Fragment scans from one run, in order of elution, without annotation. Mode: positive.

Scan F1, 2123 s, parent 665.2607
101.0579 <38>  131.1034 <33>  173.1123 <32>  185.0774 <34>  187.1254 <42>  189.1300 <43>  195.1134 <45>  222.1547 <33>  238.1463 <35>  251.1708 <47>  255.1477 <35>  263.1209 <36>  273.1688 <38>  286.9975 <34>  289.8719 <35>  293.6794 <34>  324.2348 <50>  339.2934 <33>  340.3197 <34>  446.2821 <48>  471.2979 <34>  485.2050 <55>  493.1731 <34>  516.3304 <48>  518.3249 <46>  548.3312 <38>  552.1467 <45>  591.3765 <40>  592.2665 <35>  593.1573 <35>  613.3858 <33>  642.4077 <43>  648.5710 <34>  662.3875 <35>  662.4906 <100>  665.2512 <48>

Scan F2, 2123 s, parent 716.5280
105.9655 <44>  146.9943 <41>  161.1143 <49>  166.0872 <56>  176.1208 <47>  182.0117 <46>  182.1217 <44>  184.0733 <100>  220.1557 <46>  229.1470 <41>  230.1383 <49>  279.1774 <54>  281.1732 <53>  304.6745 <45>  329.1947 <46>  332.8668 <48>  334.9669 <48>  352.7117 <42>  353.7207 <42>  356.2383 <57>  364.2278 <54>  438.4614 <49>  443.2628 <41>  459.2755 <42>  463.0247 <49>  467.0769 <57>  486.3479 <51>  528.2363 <51>  536.3195 <45>  553.3668 <51>  575.5010 <66>  691.3876 <46>  695.9543 <41>  696.4213 <45>  713.4389 <63>  714.4948 <68>

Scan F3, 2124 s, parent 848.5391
146.9902 <51>  153.0980 <34>  159.1651 <47>  177.1173 <40>  184.0770 <81>  196.1203 <36>  249.1708 <36>  257.1433 <33>  288.8000 <39>  293.1858 <34>  312.1828 <36>  322.2260 <41>  441.7867 <39>  488.2358 <53>  493.3061 <54>  560.3354 <42>  561.5128 <37>  572.4642 <35>  575.5026 <47>  589.2900 <38>  594.4627 <42>  597.4844 <59>  599.2415 <39>  599.5250 <34>  653.4575 <34>  654.2455 <44>  655.9658 <42>  665.2418 <49>  728.0481 <34>  750.0269 <39>  766.1391 <38>  780.5690 <60>  807.9962 <100>  809.0181 <43>  823.4954 <34>  848.5395 <78>

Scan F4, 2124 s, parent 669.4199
64.9401 <19>  103.0709 <17>  105.0792 <25>  117.0876 <30>  133.0866 <33>  182.1262 <22>  183.1485 <21>  201.1366 <17>  207.1481 <25>  219.1275 <20>  223.1459 <20>  258.8168 <27>  268.1509 <21>  272.8471 <24>  280.1832 <22>  286.9815 <21>  287.1803 <20>  292.2102 <20>  296.2033 <21>  297.8551 <28>  302.6685 <23>  309.1826 <20>  331.6927 <20>  343.8580 <18>  359.2060 <18>  375.7249 <24>  421.0590 <25>  423.2120 <18>  431.2470 <18>  493.0367 <18>  497.3110 <18>  521.7899 <17>  617.5154 <22>  623.3846 <18>  625.0042 <18>  669.4168 <100>

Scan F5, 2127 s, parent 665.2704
129.0963 <44>  145.1272 <35>  153.0980 <34>  160.1073 <41>  176.1210 <39>  184.0680 <43>  191.1271 <33>  194.1149 <35>  198.1304 <40>  202.1191 <48>  240.9255 <35>  253.1286 <34>  262.9567 <41>  279.1798 <38>  283.2111 <36>  286.9942 <59>  298.8614 <49>  306.6842 <43>  309.1826 <37>  310.2043 <33>  317.8470 <40>  332.8598 <51>  359.9035 <52>  397.3245 <33>  421.2303 <39>  425.2310 <45>  439.7494 <40>  469.2931 <33>  485.2052 <58>  486.2077 <40>  494.9768 <43>  505.4723 <45>  515.5765 <36>  554.9026 <36>  597.4903 <54>  665.2660 <100>

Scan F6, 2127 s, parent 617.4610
95.0862 <43>  109.0312 <34>  117.0488 <39>  143.0827 <29>  148.1031 <40>  155.0082 <37>  161.1329 <26>  167.1088 <40>  175.1433 <41>  184.0645 <27>  185.1371 <28>  186.1205 <39>  203.1693 <26>  229.8098 <36>  239.1418 <37>  245.1631 <29>  245.2302 <28>  255.8885 <39>  325.2384 <36>  326.0063 <30>  330.9688 <34>  339.9936 <52>  355.2260 <38>  361.2743 <100>  413.7789 <37>  427.6660 <42>  431.1561 <34>  478.3392 <33>  501.3633 <26>  506.9531 <28>  513.2765 <29>  523.7993 <28>  529.2197 <38>  547.8010 <29>  574.3210 <29>  617.4570 <55>

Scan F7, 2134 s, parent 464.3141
99.0077 <28>  142.0228 <33>  184.0809 <33>  241.2128 <20>  257.1403 <30>  292.3014 <30>  294.0480 <13>  307.1025 <22>  334.9930 <29>  336.0748 <26>  337.2021 <27>  343.3127 <22>  374.1081 <39>  375.3822 <16>  385.2432 <18>  395.2083 <32>  395.9954 <23>  401.2477 <30>  405.8213 <21>  407.3369 <34>  421.2714 <26>  425.3667 <28>  441.3388 <26>  442.3555 <23>  446.2787 <19>  460.2271 <23>  462.2421 <31>  462.4608 <30>  464.3133 <100>

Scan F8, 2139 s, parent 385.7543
114.0990 <45>  123.1257 <45>  139.1394 <33>  148.0451 <37>  162.9368 <49>  163.0164 <43>  187.1583 <37>  237.1719 <40>  254.3007 <30>  257.2391 <41>  267.1653 <39>  274.8874 <48>  288.7393 <45>  289.1431 <40>  293.1813 <70>  296.2068 <28>  307.1651 <41>  310.1835 <31>  311.1848 <100>  313.1850 <53>  313.2343 <27>  314.0548 <21>  318.8619 <27>  325.3247 <36>  329.2105 <55>  330.2025 <28>  330.9690 <36>  331.2404 <49>  338.3313 <30>  351.3095 <48>  358.1178 <29>  367.3315 <30>  368.3231 <29>  383.2828 <37>  383.7381 <36>  384.2196 <60>

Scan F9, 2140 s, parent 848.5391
137.0923 <54>  148.1007 <37>  158.0858 <51>  175.1197 <48>  180.1069 <46>  195.1108 <52>  202.1135 <37>  204.1483 <37>  205.1382 <45>  219.1363 <46>  232.1641 <44>  245.1476 <40>  273.1855 <37>  277.2231 <48>  292.2094 <46>  337.2822 <41>  362.3105 <37>  373.9002 <53>  413.2614 <40>  462.2168 <47>  485.2965 <38>  515.3644 <53>  560.3165 <44>  587.8861 <47>  589.5168 <38>  669.4693 <38>  685.2377 <46>  689.9042 <41>  753.4561 <39>  755.5316 <38>  755.7339 <38>  777.5153 <53>  780.5372 <88>  780.5815 <70>  808.0026 <100>  846.5377 <39>

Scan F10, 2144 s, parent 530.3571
104.1094 <100>  133.0919 <52>  137.0458 <54>  147.1030 <60>  171.0519 <55>  177.1068 <60>  184.0755 <49>  224.2851 <43>  247.2475 <54>  264.2741 <40>  273.1922 <70>  293.1655 <46>  343.2059 <45>  349.2664 <46>  351.9211 <37>  359.2477 <50>  364.0197 <63>  369.2090 <72>  389.2932 <72>  412.2961 <57>  424.0554 <46>  447.1906 <45>  469.2504 <44>  472.2857 <38>  473.2619 <63>  473.3340 <43>  486.2741 <38>  488.8031 <43>  489.2560 <55>  526.8441 <74>  527.2641 <54>  527.8396 <65>  528.2234 <48>  528.3167 <44>  528.4062 <40>  530.3506 <76>

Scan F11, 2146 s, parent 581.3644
124.9417 <33>  161.1180 <31>  175.1383 <31>  184.0735 <46>  185.0913 <23>  195.0027 <33>  205.1413 <27>  210.9663 <35>  215.1428 <28>  229.2076 <22>  269.0963 <35>  273.1726 <25>  364.1033 <31>  380.8768 <26>  382.8352 <29>  414.1920 <27>  417.2490 <25>  420.7779 <33>  433.8569 <30>  449.2199 <23>  465.2532 <27>  489.8017 <25>  511.7960 <37>  523.2495 <29>  532.3630 <25>  534.2136 <22>  543.3337 <29>  547.3410 <32>  559.8371 <25>  562.3853 <21>  577.8987 <35>  578.4006 <45>  578.9581 <42>  579.4175 <21>  579.4654 <25>  581.3667 <100>

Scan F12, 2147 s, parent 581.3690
57.9461 <26>  92.9481 <17>  117.1199 <25>  142.0299 <23>  145.0986 <27>  147.1175 <17>  181.0449 <16>  184.0725 <90>  185.0696 <19>  215.1428 <30>  269.0342 <23>  292.0397 <17>  301.2200 <22>  319.2172 <22>  334.8729 <17>  337.2131 <26>  338.1010 <16>  338.2326 <16>  379.2331 <18>  379.8955 <26>  407.7704 <21>  415.2610 <21>  417.8339 <27>  435.2662 <17>  446.4425 <17>  448.8574 <16>  454.2532 <19>  489.2473 <19>  502.2412 <16>  513.2769 <16>  535.4458 <15>  545.8765 <18>  577.8868 <15>  578.6949 <31>  579.3360 <19>  581.3683 <100>

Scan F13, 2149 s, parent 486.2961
149.0385 <17>  176.9934 <20>  183.9430 <34>  203.9777 <3>  204.1055 <13>  226.2605 <26>  240.9099 <21>  270.2746 <21>  283.0068 <24>  295.1397 <7>  307.2310 <12>  313.2770 <24>  327.2891 <16>  336.3368 <11>  371.1635 <17>  391.2175 <12>  396.8104 <24>  401.2153 <19>  413.8070 <18>  415.1510 <20>  419.7418 <24>  425.2432 <39>  425.4112 <5>  441.2390 <10>  443.2485 <87>  443.3634 <15>  444.2659 <20>  444.9474 <13>  445.3124 <10>  445.4467 <4>  467.3435 <16>  468.2725 <13>  477.2219 <19>  484.3198 <15>  484.3767 <13>  486.2997 <100>

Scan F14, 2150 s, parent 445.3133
137.0597 <22>  137.1388 <7>  157.1197 <4>  192.1033 <33>  198.7635 <21>  294.8872 <17>  311.1892 <15>  312.1862 <18>  361.1683 <19>  369.3234 <19>  376.8859 <21>  379.2986 <21>  383.2979 <23>  385.3015 <17>  403.2973 <16>  420.9610 <20>  422.7825 <25>  425.2679 <26>  438.0331 <7>  443.2087 <18>  443.3214 <20>  445.3146 <100>

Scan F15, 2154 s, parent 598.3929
95.0823 <62>  104.1062 <55>  107.0821 <61>  124.9971 <57>  145.0960 <69>  154.0319 <53>  155.0107 <60>  172.7908 <68>  175.1354 <65>  184.0726 <100>  190.1735 <47>  191.1262 <86>  192.1309 <48>  239.1448 <70>  248.1611 <71>  263.1760 <73>  267.1781 <71>  303.1253 <48>  339.8286 <51>  341.3074 <57>  345.2051 <74>  404.9801 <48>  409.2691 <61>  413.2976 <61>  414.2805 <49>  419.2411 <70>  423.8380 <60>  431.2593 <73>  455.3459 <47>  473.2558 <51>  479.3486 <47>  504.2525 <66>  506.8635 <52>  595.8373 <68>  596.0767 <49>  596.8586 <51>

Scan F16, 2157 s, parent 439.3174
158.9647 <13>  271.9186 <11>  293.1758 <15>  294.1777 <11>  318.2410 <21>  355.3426 <11>  358.8333 <19>  360.8475 <13>  367.1983 <10>  371.1697 <16>  382.2518 <4>  394.8251 <14>  402.0847 <13>  408.2992 <29>  420.3538 <11>  421.3083 <37>  435.3243 <11>  437.2299 <18>  437.2785 <16>  437.3139 <8>  437.8005 <20>  439.3140 <100>

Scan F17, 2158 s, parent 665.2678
118.0255 <46>  133.0804 <76>  166.0901 <94>  177.1439 <42>  177.9255 <51>  184.0709 <47>  191.1307 <51>  201.1368 <56>  209.1219 <43>  215.1253 <55>  230.1508 <50>  236.1717 <57>  245.1727 <53>  252.2060 <52>  268.9886 <46>  272.2072 <44>  286.9876 <100>  301.8599 <52>  323.2086 <43>  334.2075 <50>  352.7199 <45>  380.2484 <43>  424.3995 <66>  441.2564 <51>  469.0481 <46>  478.9400 <45>  484.8065 <44>  485.1937 <61>  527.1958 <50>  528.3687 <46>  559.9547 <41>  576.0480 <44>  612.0089 <52>  662.4351 <44>  662.5110 <67>  665.2659 <95>

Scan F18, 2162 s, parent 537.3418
119.0799 <9>  129.9903 <12>  141.9801 <8>  165.1177 <10>  183.0975 <10>  184.0735 <19>  237.1841 <10>  248.1394 <14>  252.2722 <12>  264.2638 <29>  265.2642 <13>  267.9883 <9>  282.2985 <13>  298.0647 <13>  300.8898 <11>  369.8550 <13>  379.0666 <12>  379.1711 <15>  397.3894 <12>  405.1966 <12>  439.3495 <13>  465.2445 <11>  472.3180 <9>  479.3360 <11>  490.8979 <10>  495.2560 <10>  499.2599 <8>  502.4818 <10>  519.6576 <12>  520.4783 <15>  520.5120 <14>  521.5015 <9>  534.3345 <19>  535.2342 <15>  535.3078 <14>  537.3377 <100>

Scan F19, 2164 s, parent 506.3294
104.1092 <46>  107.9646 <51>  147.0741 <38>  166.0644 <78>  167.1450 <29>  169.0631 <44>  184.0728 <47>  194.9971 <32>  219.1659 <38>  240.1023 <57>  277.2001 <44>  291.2315 <34>  291.2722 <29>  292.8184 <37>  322.3155 <40>  334.3346 <34>  364.9916 <29>  365.3049 <100>  366.3096 <35>  367.3011 <40>  369.3046 <34>  370.8806 <32>  420.8349 <43>  421.1001 <43>  442.1255 <47>  468.2172 <34>  469.8105 <33>  488.3197 <71>  503.3425 <56>  504.3178 <45>  504.3691 <44>  504.4271 <33>

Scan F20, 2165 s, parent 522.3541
74.0148 <44>  79.9703 <28>  147.8927 <54>  149.9091 <27>  159.0618 <39>  175.0435 <23>  184.0755 <38>  201.1311 <44>  207.9991 <32>  215.9865 <34>  223.0599 <46>  241.0337 <56>  258.0658 <27>  261.1575 <28>  290.2517 <24>  314.2170 <42>  337.2350 <30>  337.2679 <32>  364.2550 <38>  375.2936 <38>  391.2102 <28>  418.2405 <35>  421.3163 <34>  433.2316 <21>  450.3017 <41>  461.3497 <26>  464.3185 <45>  476.3021 <24>  478.2743 <28>  478.4091 <38>  479.3331 <42>  519.4101 <31>  520.2606 <21>  520.3287 <36>  520.8096 <41>  522.3545 <100>

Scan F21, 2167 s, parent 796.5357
86.9999 <25>  115.1036 <26>  133.0872 <25>  143.1077 <20>  145.1237 <20>  184.0732 <100>  190.1131 <26>  213.1145 <20>  225.1255 <29>  277.1866 <21>  279.2628 <22>  287.6859 <22>  317.2057 <27>  342.2081 <21>  388.7399 <21>  389.2380 <23>  403.2334 <23>  425.8873 <21>  465.2355 <22>  537.3704 <20>  565.0993 <24>  615.4762 <21>  658.5451 <20>  659.7244 <22>  707.5063 <28>  750.5248 <38>  754.5333 <38>  771.7134 <26>  776.5277 <31>  777.4935 <28>  777.6187 <20>  792.4921 <22>  793.4629 <21>  793.5490 <43>  794.5562 <21>  796.5306 <28>

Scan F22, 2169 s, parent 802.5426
133.0856 <11>  145.1223 <12>  146.9850 <16>  147.1042 <16>  184.0727 <100>  198.1387 <12>  234.1557 <11>  237.1808 <17>  241.1476 <11>  250.1603 <14>  286.6917 <14>  287.0061 <12>  304.8482 <14>  316.6922 <14>  316.8763 <16>  350.2105 <11>  373.2178 <14>  381.0197 <15>  417.9756 <13>  480.3066 <13>  489.2246 <12>  513.2942 <12>  529.3887 <12>  534.6494 <11>  556.7822 <12>  561.0978 <11>  571.3653 <15>  599.3919 <14>  603.5322 <13>  647.4070 <11>  660.5108 <11>  696.4688 <11>  754.5290 <21>  780.5578 <15>  799.4951 <12>  802.5363 <27>

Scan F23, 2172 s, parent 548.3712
73.0327 <26>  104.1031 <37>  166.0618 <27>  175.1329 <31>  184.0708 <100>  195.1081 <34>  208.0076 <47>  223.0955 <32>  287.2478 <21>  308.6794 <24>  311.1894 <23>  313.2729 <25>  320.8463 <36>  360.0470 <28>  364.2663 <29>  366.2957 <23>  374.2849 <46>  385.7506 <36>  411.3477 <27>  425.7727 <34>  429.3003 <29>  466.2142 <25>  478.8266 <34>  481.2533 <32>  486.2697 <28>  511.2965 <32>  530.3322 <37>  530.3671 <32>  532.5233 <22>  533.2991 <26>  545.3746 <25>  545.4954 <42>  546.2780 <37>

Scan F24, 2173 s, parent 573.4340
64.9401 <28>  106.0476 <29>  107.0842 <35>  119.1167 <21>  133.0895 <27>  141.0670 <24>  171.1247 <33>  173.0157 <47>  215.1194 <32>  218.1984 <24>  221.1573 <20>  226.9522 <20>  255.2084 <35>  282.2683 <24>  294.3105 <33>  301.8839 <29>  304.9353 <31>  312.8789 <24>  343.1801 <29>  359.3203 <33>  389.3094 <46>  390.8405 <34>  410.2354 <39>  432.2553 <20>  458.1732 <42>  468.2558 <26>  485.2748 <21>  505.2669 <24>  511.2470 <24>  512.2703 <57>  551.3394 <24>  553.3115 <28>  554.3223 <21>  567.2430 <26>  571.4123 <24>  573.4360 <100>

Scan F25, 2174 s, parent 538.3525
49.9959 <14>  98.9800 <14>  140.0863 <10>  142.9342 <14>  177.1095 <14>  184.0731 <100>  185.0885 <16>  186.0718 <14>  191.1291 <10>  206.0564 <12>  244.1152 <15>  247.2506 <24>  264.2589 <44>  264.2903 <13>  265.2655 <24>  270.0364 <15>  282.2784 <17>  284.2831 <13>  291.1161 <10>  313.1252 <12>  382.8156 <12>  452.3439 <16>  466.7855 <19>  501.2836 <14>  502.3348 <13>  503.4942 <15>  517.2715 <12>  520.4973 <45>  520.6008 <12>  520.9139 <12>  521.5041 <11>  522.5308 <12>  524.0638 <12>  536.3680 <21>  536.5875 <13>  538.3486 <71>

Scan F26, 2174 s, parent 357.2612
102.0942 <29>  117.0683 <22>  135.1136 <7>  151.8263 <25>  179.0027 <27>  184.0673 <22>  235.1246 <17>  255.2180 <27>  261.1929 <20>  278.1046 <22>  292.1417 <27>  304.1789 <22>  322.8690 <18>  331.3023 <20>  332.3030 <11>  334.3201 <23>  335.0840 <13>  341.3445 <13>  342.2967 <20>  355.2638 <23>  357.2604 <100>

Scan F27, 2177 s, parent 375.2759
119.0906 <77>  121.0647 <78>  137.0429 <100>  138.0462 <71>  144.0823 <33>  147.1126 <52>  156.0820 <9>  158.0957 <33>  169.9561 <45>  172.1114 <59>  189.0044 <74>  207.1109 <28>  208.8802 <81>  224.1599 <42>  230.8027 <51>  242.9978 <52>  262.9083 <28>  308.9169 <68>  309.1931 <70>  321.2594 <36>  337.1800 <71>  350.2665 <49>  354.8851 <45>  373.2122 <32>  373.3659 <65>

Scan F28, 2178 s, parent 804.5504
104.1050 <12>  107.0944 <11>  133.0780 <11>  143.0887 <14>  146.9826 <42>  171.8328 <11>  184.0737 <100>  205.1381 <11>  257.1910 <16>  273.1690 <12>  278.1806 <24>  283.0136 <11>  291.2312 <12>  339.2240 <10>  423.2790 <12>  454.2697 <11>  476.0239 <12>  495.3263 <11>  557.9607 <13>  593.4742 <12>  601.5320 <13>  603.5129 <13>  623.4879 <26>  624.5059 <13>  625.5381 <15>  626.5123 <12>  654.6268 <12>  701.5001 <11>  747.4764 <11>  748.5515 <11>  754.5286 <13>  780.5408 <27>  801.5602 <14>  801.6984 <12>  802.5405 <19>  804.5592 <19>

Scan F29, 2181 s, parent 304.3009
93.1073 <19>  104.0646 <32>  107.0863 <25>  119.0864 <21>  120.0561 <18>  129.0738 <29>  131.0876 <28>  148.1540 <30>  155.1074 <19>  159.1301 <24>  160.1225 <9>  161.0927 <17>  161.1381 <12>  169.1018 <17>  171.0129 <18>  186.1288 <28>  190.8213 <23>  191.1428 <12>  191.8858 <3>  203.1820 <18>  212.2369 <73>  212.7839 <6>  226.8534 <20>  232.1824 <25>  241.1819 <22>  242.1989 <16>  242.7841 <15>  256.2482 <34>  261.1414 <10>  279.0371 <14>  285.2192 <47>  287.1602 <19>  304.2986 <100>

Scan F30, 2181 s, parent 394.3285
52.9863 <27>  117.0898 <33>  137.0442 <64>  163.0114 <30>  166.0618 <30>  184.0754 <27>  184.0970 <26>  209.0040 <27>  218.0545 <22>  264.2708 <32>  265.2803 <21>  292.9136 <24>  357.1515 <27>  363.1779 <27>  380.3878 <34>  392.2924 <11>  392.3239 <34>  394.3242 <100>

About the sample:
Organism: Mus musculus
Acquired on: maXis
This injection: material: brain
Data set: Autism MIA mouse model 20140808
Repository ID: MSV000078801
